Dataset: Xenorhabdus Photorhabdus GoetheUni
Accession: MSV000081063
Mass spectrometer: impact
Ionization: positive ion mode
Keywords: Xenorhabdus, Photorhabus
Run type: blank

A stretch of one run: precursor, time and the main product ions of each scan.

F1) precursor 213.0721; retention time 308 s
# m/z	Int.
98.0574	0.917
99.0408	0.313
111.0776	0.297
113.9647	0.291
118.9637	0.291
127.0889	0.258
128.0613	0.390
154.0715	0.505
169.1495	0.302
183.1488	0.654
186.0711	0.302
200.1065	0.275
211.0886	0.406
211.1431	1.000

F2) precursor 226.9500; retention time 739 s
# m/z	Int.
96.9359	1.000
100.9284	0.287
114.9471	0.332
125.0668	0.276
126.9674	0.425
132.9587	0.354
137.9648	0.354
141.9373	0.420
145.9542	0.304
159.9448	0.359
165.0549	0.392
173.9625	0.282
184.8882	0.381
189.0558	0.370

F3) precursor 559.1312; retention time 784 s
# m/z	Int.
207.0316	0.043
223.0632	0.151
224.0629	0.069
225.0584	0.077
226.0448	0.047
266.9995	0.055
281.0533	0.039
282.0502	0.060
355.0693	0.092
356.0708	0.114
357.0670	0.145
372.0978	0.062
373.0984	0.054
559.1313	1.000

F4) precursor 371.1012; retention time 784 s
# m/z	Int.
133.0122	0.136
151.0218	0.134
169.0362	0.114
184.8904	0.210
185.0435	0.129
185.0782	0.134
267.0001	1.000
268.0026	0.121
268.9805	0.335
285.0082	0.571
299.0590	0.243
355.0693	0.330
356.0664	0.179
369.2928	0.408

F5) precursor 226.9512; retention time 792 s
# m/z	Int.
96.9353	0.876
97.9354	0.500
113.9372	0.412
116.9706	0.565
117.9775	0.494
125.9503	0.347
126.9639	0.541
127.9728	1.000
132.9583	0.365
137.9620	0.400
141.9332	0.418
155.9737	0.670
163.9402	0.388
169.9396	0.359

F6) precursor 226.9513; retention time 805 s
# m/z	Int.
96.9350	0.577
98.9451	0.365
100.9551	0.271
114.9474	1.000
126.9642	0.465
127.9521	0.306
127.9744	0.265
137.9624	0.365
138.9697	0.353
139.9843	0.259
141.9349	0.477
155.9708	0.494
156.9745	0.294
159.9439	0.494

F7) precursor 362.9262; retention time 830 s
# m/z	Int.
109.0614	0.046
129.9872	0.089
157.0825	0.055
158.9638	1.000
184.8905	0.215
186.8907	0.056
226.9497	0.245
268.9570	0.048
282.1891	0.048
288.2014	0.051
359.2448	0.047
360.2739	0.048
361.1465	0.223
361.1863	0.067

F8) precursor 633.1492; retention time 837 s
# m/z	Int.
223.0629	0.230
224.0634	0.099
266.9999	0.071
281.0488	0.099
282.0513	0.066
285.0094	0.063
299.0627	0.078
355.0697	0.259
356.0694	0.259
357.0664	0.232
371.1013	0.094
372.1018	0.131
373.0988	0.099
633.1494	1.000

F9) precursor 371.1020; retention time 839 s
# m/z	Int.
149.0449	0.347
158.9636	0.324
184.8868	0.629
185.8922	0.305
232.8896	0.268
238.9052	0.225
252.9663	0.244
266.9985	0.484
268.0020	0.610
285.0095	0.652
367.1363	0.282
368.4251	0.385
369.2565	0.535
369.2962	1.000

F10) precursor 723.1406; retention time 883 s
# m/z	Int.
118.0937	0.116
129.9858	0.212
157.0838	0.235
158.9650	0.485
226.9507	0.917
265.9651	0.230
320.8665	0.110
388.8482	0.173
397.2728	0.111
591.4955	1.000
592.4981	0.257
685.4391	0.371
721.5941	0.227
723.1447	0.881

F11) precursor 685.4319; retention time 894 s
# m/z	Int.
221.0847	0.078
226.9512	0.101
341.0163	0.071
355.0689	0.116
359.0293	0.055
429.0897	0.122
430.0889	0.067
495.2665	0.053
496.2675	0.126
552.3328	0.108
608.3927	0.100
664.4531	0.124
665.4653	0.054
685.4355	1.000

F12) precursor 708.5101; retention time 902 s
# m/z	Int.
129.9847	0.127
226.9524	0.238
265.9623	0.121
439.1996	0.184
495.2650	0.670
496.2671	0.149
551.3280	0.655
552.3334	0.167
607.3915	0.657
608.3913	0.284
663.4500	1.000
664.4561	0.375
665.4581	0.117
708.5135	0.203
